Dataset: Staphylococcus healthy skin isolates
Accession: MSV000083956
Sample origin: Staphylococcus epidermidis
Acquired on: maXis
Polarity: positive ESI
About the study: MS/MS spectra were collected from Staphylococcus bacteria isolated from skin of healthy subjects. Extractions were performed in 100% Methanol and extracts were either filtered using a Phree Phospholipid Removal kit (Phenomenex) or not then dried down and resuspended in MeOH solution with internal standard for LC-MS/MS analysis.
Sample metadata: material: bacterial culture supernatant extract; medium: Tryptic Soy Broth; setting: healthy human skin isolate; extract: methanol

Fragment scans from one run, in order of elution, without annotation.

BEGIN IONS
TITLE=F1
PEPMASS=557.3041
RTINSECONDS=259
116.071 9
195.117 10
199.101 5
203.143 5
213.096 5
218.122 6
229.151 14
230.166 5
244.122 16
245.113 100
246.119 15
259.183 8
275.147 6
287.153 8
314.215 5
342.174 13
343.194 6
360.188 17
424.750 6
455.265 11
456.260 8
539.299 7
END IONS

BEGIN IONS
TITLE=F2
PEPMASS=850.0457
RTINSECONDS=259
183.147 16
211.143 22
230.115 24
245.111 21
246.112 20
298.914 16
310.094 17
328.963 16
348.180 17
349.969 16
363.166 19
454.224 34
559.565 16
563.954 19
563.990 18
675.962 22
808.006 100
809.007 40
809.974 21
835.277 18
846.440 16
850.043 83
END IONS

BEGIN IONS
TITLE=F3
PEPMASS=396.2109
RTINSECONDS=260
122.100 11
197.128 9
213.062 11
229.127 13
229.157 100
230.162 11
231.141 14
237.130 11
240.049 23
249.114 9
258.064 27
259.058 9
266.126 13
273.133 9
316.070 11
325.137 79
327.146 20
351.189 10
353.134 38
354.114 16
394.195 11
394.711 11
END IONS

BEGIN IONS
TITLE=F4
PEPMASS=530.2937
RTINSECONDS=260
116.073 19
119.088 17
148.060 16
172.031 19
200.074 33
220.113 21
227.080 18
229.158 100
230.158 32
244.126 16
269.111 18
285.137 30
331.166 20
350.190 20
366.196 18
380.147 20
397.118 17
499.220 24
512.275 16
525.298 16
527.231 16
528.203 19
END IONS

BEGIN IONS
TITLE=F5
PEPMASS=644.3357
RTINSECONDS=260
227.119 60
228.135 28
229.152 91
241.113 28
244.113 48
245.103 34
255.113 100
256.111 41
257.136 32
257.170 33
260.065 29
283.109 46
292.293 34
297.151 29
326.208 44
328.214 31
380.163 62
483.135 34
493.252 30
596.975 28
606.324 34
644.332 48
END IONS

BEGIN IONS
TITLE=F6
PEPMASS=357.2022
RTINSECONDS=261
170.058 7
185.072 8
197.120 8
199.079 8
218.077 8
229.123 18
229.154 100
230.144 6
247.072 9
247.119 35
256.056 9
256.160 8
275.110 15
284.144 10
287.172 6
291.048 6
310.114 9
322.183 6
339.293 7
344.175 9
355.252 7
355.273 7
END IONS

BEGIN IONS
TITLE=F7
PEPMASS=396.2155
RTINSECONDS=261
86.093 6
102.046 7
129.110 11
132.104 9
145.992 5
154.061 8
183.146 11
213.065 6
229.154 100
234.127 8
245.112 6
250.148 13
258.058 14
300.172 7
308.728 6
325.139 42
351.193 6
353.132 36
354.132 27
368.161 12
377.174 6
389.168 9
END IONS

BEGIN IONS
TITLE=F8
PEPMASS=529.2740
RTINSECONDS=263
99.068 20
116.071 21
118.090 19
154.051 12
158.982 13
183.137 15
218.149 12
228.138 16
229.155 100
255.125 13
263.125 13
264.172 12
271.152 14
274.085 13
274.144 16
313.087 12
324.145 12
338.177 13
339.126 16
423.212 14
431.208 13
485.209 17
END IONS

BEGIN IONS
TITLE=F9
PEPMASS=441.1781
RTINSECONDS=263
117.074 11
132.097 9
167.056 35
170.119 8
185.070 17
195.050 12
203.187 8
205.194 9
213.062 20
223.142 9
228.067 10
241.200 8
266.127 100
267.131 22
280.144 8
294.125 35
296.104 12
297.110 8
352.137 8
377.069 8
384.129 8
408.101 8
END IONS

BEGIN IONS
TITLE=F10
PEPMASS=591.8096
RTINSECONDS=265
217.129 8
229.090 4
229.139 8
239.143 4
245.113 100
246.117 24
248.107 5
259.083 5
279.117 5
326.160 4
338.139 4
342.175 8
373.171 5
427.247 6
427.284 4
455.259 5
END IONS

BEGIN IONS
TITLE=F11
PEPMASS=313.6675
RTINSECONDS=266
116.066 57
117.021 26
127.145 20
156.102 15
183.146 22
188.049 41
200.077 26
200.160 18
203.056 25
205.073 22
212.076 15
231.121 17
245.066 29
250.205 18
250.231 29
273.130 100
279.233 23
300.180 18
301.127 58
302.152 22
311.208 24
311.928 18
END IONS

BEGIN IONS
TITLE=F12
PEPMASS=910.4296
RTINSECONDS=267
230.099 7
231.139 8
244.123 7
255.106 7
292.127 16
326.218 10
393.192 9
393.244 7
405.214 7
424.193 7
500.204 7
501.223 8
536.248 9
586.255 7
597.280 7
642.282 7
650.331 8
650.829 9
654.246 10
797.355 23
799.350 10
910.423 100
END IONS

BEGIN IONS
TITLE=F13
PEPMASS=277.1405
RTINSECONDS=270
105.070 10
130.054 17
132.104 21
165.161 22
166.086 12
168.130 13
183.169 9
205.109 14
221.122 13
232.064 8
233.144 13
234.131 14
235.027 10
237.107 11
247.079 12
266.146 8
277.140 100
END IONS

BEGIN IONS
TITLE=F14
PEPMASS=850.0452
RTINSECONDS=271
183.133 13
187.114 11
215.135 12
222.114 10
230.114 12
268.117 10
280.134 10
296.974 10
298.913 10
380.139 9
404.214 11
418.230 10
420.159 10
450.296 10
543.954 12
563.960 32
655.980 15
808.000 100
809.005 27
810.003 11
848.424 11
850.056 48
END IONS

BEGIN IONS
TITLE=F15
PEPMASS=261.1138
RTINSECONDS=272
102.973 16
140.101 18
162.002 17
204.016 14
214.123 17
219.041 14
220.116 6
229.077 15
261.110 100
END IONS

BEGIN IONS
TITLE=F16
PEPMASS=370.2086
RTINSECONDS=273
86.095 6
132.103 6
178.058 9
183.147 19
188.042 14
206.057 14
211.140 13
229.153 84
230.158 15
273.134 100
274.141 23
301.130 45
302.131 9
END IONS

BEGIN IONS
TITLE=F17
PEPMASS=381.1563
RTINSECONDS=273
105.029 9
118.088 20
163.055 11
163.078 11
178.058 8
186.103 9
227.089 9
228.109 11
231.097 11
231.132 8
239.049 13
259.114 11
262.056 9
267.178 10
273.132 20
280.139 14
280.193 12
319.210 8
375.950 9
379.275 9
379.297 11
381.159 100
END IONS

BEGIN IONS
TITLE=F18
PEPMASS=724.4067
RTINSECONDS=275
129.102 37
166.084 33
168.069 26
171.091 26
177.158 25
187.148 26
195.097 26
213.133 29
215.131 43
229.152 40
245.126 27
246.084 35
248.160 100
288.150 29
347.219 41
360.130 40
360.154 34
446.290 53
459.216 33
494.256 34
546.258 31
689.442 31
END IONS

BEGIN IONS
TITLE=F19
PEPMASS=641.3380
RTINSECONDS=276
195.117 15
225.130 10
227.103 21
229.124 23
229.148 26
255.102 20
268.137 11
283.182 11
310.190 13
326.174 10
327.208 11
338.188 12
342.181 22
344.181 100
345.205 26
421.229 11
455.243 15
456.268 11
475.192 12
531.253 10
556.339 12
638.247 11
END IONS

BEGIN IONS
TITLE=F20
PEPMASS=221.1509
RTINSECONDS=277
97.102 100
213.046 75
END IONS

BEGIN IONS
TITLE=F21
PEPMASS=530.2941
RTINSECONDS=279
83.088 17
84.077 19
91.048 29
116.066 35
172.148 18
183.151 21
213.127 21
224.063 31
229.150 100
230.152 19
233.159 20
244.134 20
245.115 24
255.101 19
256.109 15
302.139 21
334.199 36
353.154 26
386.230 24
432.255 20
432.283 19
530.296 49
END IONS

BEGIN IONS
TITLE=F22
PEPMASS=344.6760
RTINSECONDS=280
110.073 9
116.044 9
116.071 100
201.126 8
222.058 8
225.093 8
229.152 8
230.096 10
231.110 6
240.082 18
240.237 9
241.214 8
242.082 9
251.151 6
267.088 6
268.076 11
272.129 9
291.162 5
321.890 7
335.101 13
335.154 43
336.153 12
END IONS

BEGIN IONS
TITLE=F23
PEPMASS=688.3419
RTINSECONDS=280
116.072 31
183.150 32
185.160 13
211.149 34
229.158 39
240.079 27
250.067 20
262.207 14
268.030 17
268.060 22
276.120 14
326.205 77
327.219 14
335.148 100
336.154 17
350.146 15
363.141 61
460.208 22
461.202 17
573.281 78
574.288 23
688.343 23
END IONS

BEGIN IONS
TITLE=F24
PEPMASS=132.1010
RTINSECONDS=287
86.100 31
132.102 100
END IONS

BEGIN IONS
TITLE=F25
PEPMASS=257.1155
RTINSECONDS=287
97.106 33
109.105 26
111.083 26
145.087 29
163.077 16
175.063 16
197.130 24
198.129 13
205.167 18
211.200 28
215.019 28
223.169 22
224.173 12
241.100 24
241.177 100
242.190 9
END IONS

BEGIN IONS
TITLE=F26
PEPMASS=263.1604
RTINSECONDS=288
129.049 7
189.099 9
206.135 9
217.065 8
239.995 10
261.102 7
263.158 100
END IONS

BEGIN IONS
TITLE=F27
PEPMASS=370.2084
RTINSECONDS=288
86.096 15
160.111 6
181.144 5
183.145 18
188.038 10
205.072 5
206.053 16
210.050 5
211.145 9
211.791 5
225.167 6
229.152 100
230.159 14
231.118 9
273.059 5
273.132 71
274.134 18
275.138 11
301.131 36
302.130 6
END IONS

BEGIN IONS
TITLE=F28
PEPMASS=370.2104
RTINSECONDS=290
132.086 11
183.153 30
186.098 12
192.095 9
206.059 17
211.097 11
213.197 12
215.113 10
217.065 10
229.047 14
229.153 100
230.156 20
231.118 24
232.157 10
233.205 13
253.077 10
254.113 9
273.135 68
274.141 10
301.137 32
351.165 10
368.215 10
END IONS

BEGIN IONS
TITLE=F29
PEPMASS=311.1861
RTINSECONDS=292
135.110 9
152.895 8
183.177 11
189.096 7
209.092 10
209.115 33
210.121 8
221.055 6
227.113 5
235.169 7
237.110 100
238.110 9
255.126 42
256.129 20
269.131 4
293.161 11
307.071 10
END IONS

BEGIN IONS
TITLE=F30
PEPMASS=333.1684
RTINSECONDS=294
86.097 20
88.063 23
107.072 33
140.877 17
149.056 28
174.126 83
188.134 21
192.133 25
220.133 100
221.135 22
234.146 28
235.123 12
285.133 12
293.163 16
296.106 15
297.233 21
307.693 5
330.864 9
331.187 18
END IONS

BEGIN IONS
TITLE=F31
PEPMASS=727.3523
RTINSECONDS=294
120.082 12
183.127 13
183.149 54
206.075 14
211.144 38
229.156 13
261.081 76
275.116 17
279.084 19
279.858 15
289.066 18
307.082 14
326.205 85
342.183 13
374.163 100
375.158 17
388.319 16
402.156 55
403.159 44
499.215 16
612.310 30
727.347 44
END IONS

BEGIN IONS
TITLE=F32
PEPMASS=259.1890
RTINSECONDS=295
120.082 7
179.143 15
183.158 8
195.929 7
213.189 12
219.104 11
223.173 10
241.175 10
243.115 4
244.119 5
244.168 8
259.192 100
END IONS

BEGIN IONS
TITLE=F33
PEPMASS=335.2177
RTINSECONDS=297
168.870 5
185.168 12
246.899 10
247.058 16
258.114 21
292.096 17
292.119 13
297.243 12
303.108 14
331.217 24
333.201 19
335.222 100
END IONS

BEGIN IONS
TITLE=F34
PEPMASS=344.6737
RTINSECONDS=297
110.075 5
116.070 100
117.068 9
164.038 7
169.068 7
175.063 7
183.139 7
213.083 12
231.130 6
234.147 11
239.205 6
240.092 6
251.005 5
251.154 8
267.090 11
268.072 29
269.071 7
279.086 8
335.070 6
335.149 62
336.154 20
341.124 6
END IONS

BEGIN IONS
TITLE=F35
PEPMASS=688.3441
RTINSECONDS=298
116.071 9
183.148 37
211.141 57
212.144 7
229.152 13
250.060 17
268.012 4
268.069 54
269.073 14
326.207 100
327.213 16
335.150 72
336.153 10
363.143 51
364.148 8
460.194 17
461.188 5
573.285 34
574.302 12
688.342 22
END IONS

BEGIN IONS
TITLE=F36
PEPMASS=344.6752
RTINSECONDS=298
86.100 25
105.036 12
110.069 7
116.052 13
116.071 100
117.072 15
160.050 9
213.979 10
233.064 6
250.061 7
260.898 8
265.144 7
267.091 10
268.072 66
269.065 10
269.082 7
280.213 7
307.087 8
309.023 8
335.100 12
335.149 47
336.153 28
END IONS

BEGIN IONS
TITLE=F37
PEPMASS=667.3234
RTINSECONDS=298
136.929 5
167.057 12
201.121 7
213.121 5
230.116 5
244.131 5
264.106 30
265.114 7
266.819 5
292.109 100
294.120 4
332.136 6
343.070 4
343.166 4
360.196 8
381.162 5
400.067 6
405.055 4
413.274 5
542.233 5
568.194 7
644.124 5
END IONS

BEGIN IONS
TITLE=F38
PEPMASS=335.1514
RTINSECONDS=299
80.948 5
109.097 15
136.074 27
182.046 18
182.078 100
182.852 7
183.084 19
205.106 17
213.158 14
229.164 12
267.254 21
274.999 13
288.189 18
306.043 14
307.109 10
313.027 11
317.305 12
331.128 15
332.007 7
333.192 8
333.237 19
END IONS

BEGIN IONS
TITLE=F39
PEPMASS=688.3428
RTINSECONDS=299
171.074 31
171.119 23
183.150 100
211.144 80
213.120 24
217.070 25
229.136 24
229.152 31
244.126 24
250.059 34
268.069 93
269.076 29
326.210 58
327.208 58
335.150 95
336.152 50
363.145 75
364.141 28
460.207 56
487.177 34
573.294 50
576.301 23
END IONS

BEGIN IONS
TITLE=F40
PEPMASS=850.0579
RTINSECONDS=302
227.931 13
228.910 10
234.108 14
237.081 9
250.915 10
258.112 11
299.256 12
304.147 10
348.968 15
361.043 9
371.170 13
433.195 10
444.138 10
458.058 10
613.308 13
675.869 13
675.965 15
750.317 10
807.889 15
808.007 100
808.989 16
850.049 63
END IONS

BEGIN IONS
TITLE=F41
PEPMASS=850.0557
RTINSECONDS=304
116.065 9
229.155 8
258.959 5
291.934 7
297.911 7
297.943 6
317.948 6
339.942 5
340.205 5
388.822 6
391.932 5
410.164 5
417.159 8
523.961 5
543.982 6
563.974 10
647.958 7
655.973 15
675.956 9
789.977 6
807.998 100
809.006 20
END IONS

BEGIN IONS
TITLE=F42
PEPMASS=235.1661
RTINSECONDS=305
85.065 13
174.109 10
188.112 4
212.904 14
235.164 100
END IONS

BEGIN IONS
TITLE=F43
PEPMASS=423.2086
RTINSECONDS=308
98.106 14
169.075 12
181.091 10
185.071 14
187.143 10
195.050 12
211.142 8
213.068 13
217.179 12
255.218 8
265.106 10
276.145 11
280.143 100
281.136 10
293.141 13
308.108 10
308.141 67
309.133 25
326.957 10
349.134 13
395.106 13
423.211 17
END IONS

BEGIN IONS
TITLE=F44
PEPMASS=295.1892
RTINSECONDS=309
85.031 28
101.018 24
139.113 18
161.131 20
175.116 28
176.112 21
185.102 25
188.082 19
193.125 60
195.171 53
204.100 31
221.112 100
223.088 26
237.141 24
241.138 24
241.732 19
249.186 33
257.999 18
261.077 18
267.186 45
277.189 23
279.231 53
END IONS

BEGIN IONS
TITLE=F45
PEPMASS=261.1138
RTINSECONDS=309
202.022 20
203.978 13
219.102 16
224.109 23
241.167 19
243.191 22
243.270 5
243.866 6
261.112 100
END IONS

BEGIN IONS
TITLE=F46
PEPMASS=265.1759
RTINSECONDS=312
95.087 100
185.054 94
185.147 94
195.098 43
205.132 74
211.034 30
218.091 83
241.093 48
249.190 82
END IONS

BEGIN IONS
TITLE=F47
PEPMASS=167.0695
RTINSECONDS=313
95.036 17
120.079 35
121.040 5
124.088 9
125.076 13
139.083 14
143.997 16
149.045 11
161.994 12
167.068 100
END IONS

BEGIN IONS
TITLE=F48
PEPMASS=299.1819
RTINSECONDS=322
99.119 12
151.147 9
167.144 10
169.118 15
190.055 11
231.094 15
239.239 13
257.011 11
257.243 17
258.099 13
282.209 11
297.242 11
299.180 100
END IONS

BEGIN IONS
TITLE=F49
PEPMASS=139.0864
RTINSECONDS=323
121.076 20
122.026 9
139.084 100
END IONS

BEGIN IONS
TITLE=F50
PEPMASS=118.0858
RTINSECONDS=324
117.073 19
118.054 15
118.084 100
END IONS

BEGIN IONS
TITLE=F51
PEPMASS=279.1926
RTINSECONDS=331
91.053 8
135.073 4
149.024 7
149.042 4
149.067 2
184.057 5
203.180 8
221.068 4
231.094 2
234.143 8
235.136 8
238.044 7
255.116 3
279.190 100
END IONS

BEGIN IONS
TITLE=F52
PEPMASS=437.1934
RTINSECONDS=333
208.088 39
210.860 69
214.186 76
244.126 100
264.105 52
293.147 96
324.132 51
335.160 39
403.251 63
407.060 24
407.095 54
417.224 69
END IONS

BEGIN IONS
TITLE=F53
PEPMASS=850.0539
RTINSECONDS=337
220.101 9
227.919 14
249.059 10
294.929 9
298.076 16
359.950 9
384.081 8
396.769 10
404.028 9
431.872 12
482.856 10
523.953 9
538.230 12
630.999 9
657.924 10
674.128 9
675.954 13
677.007 10
807.784 12
808.004 100
809.015 22
850.049 52
END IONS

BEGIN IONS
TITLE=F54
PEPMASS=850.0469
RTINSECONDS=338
164.954 10
165.070 8
215.962 9
241.083 9
258.974 9
288.208 9
319.953 8
348.989 14
353.234 10
384.138 9
437.163 8
445.825 11
474.674 9
474.941 9
505.106 9
543.977 9
562.213 9
582.124 10
675.971 19
808.006 100
809.023 14
850.051 58
END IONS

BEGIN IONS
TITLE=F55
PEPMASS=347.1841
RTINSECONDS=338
149.089 48
165.123 96
167.077 36
192.892 89
223.148 98
229.158 91
234.134 71
289.165 61
292.125 64
302.081 100
END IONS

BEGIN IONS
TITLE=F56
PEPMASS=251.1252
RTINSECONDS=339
95.088 15
145.009 6
217.152 14
235.182 11
246.863 16
249.143 18
251.122 100
END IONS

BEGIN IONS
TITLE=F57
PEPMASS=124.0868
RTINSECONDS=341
123.092 8
124.090 100
END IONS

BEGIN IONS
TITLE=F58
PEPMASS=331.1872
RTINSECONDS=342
98.981 4
179.109 36
231.157 24
255.223 22
269.201 23
287.131 15
311.203 13
329.223 28
331.183 100
END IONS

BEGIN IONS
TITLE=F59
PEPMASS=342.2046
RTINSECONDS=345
109.108 55
181.125 52
197.133 100
212.117 73
213.111 73
229.152 55
274.109 57
279.160 60
279.209 63
282.096 21
295.861 64
299.139 51
314.949 42
339.986 96
340.039 70
END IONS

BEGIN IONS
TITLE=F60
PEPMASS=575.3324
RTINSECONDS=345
171.147 8
179.148 9
199.138 10
248.165 8
259.070 7
265.218 12
295.188 9
295.222 5
296.193 8
299.090 11
299.159 100
299.311 9
300.149 13
300.994 6
301.146 10
317.219 9
328.178 7
335.219 8
400.004 8
445.157 7
517.050 7
530.066 6
END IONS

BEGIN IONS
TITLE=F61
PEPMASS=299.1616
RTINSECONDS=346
89.059 34
237.118 16
239.153 27
255.231 19
257.245 9
275.266 17
282.276 100
283.259 26
283.289 61
END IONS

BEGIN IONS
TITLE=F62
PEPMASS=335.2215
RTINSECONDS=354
101.072 20
125.098 13
148.055 14
171.086 12
219.101 9
269.953 13
272.176 11
301.137 16
308.897 5
333.204 18
335.219 100
END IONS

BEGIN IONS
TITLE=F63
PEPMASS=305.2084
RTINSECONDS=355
201.072 8
232.049 2
242.885 4
247.230 5
249.110 7
255.092 6
259.100 4
280.074 5
300.196 7
305.206 100
END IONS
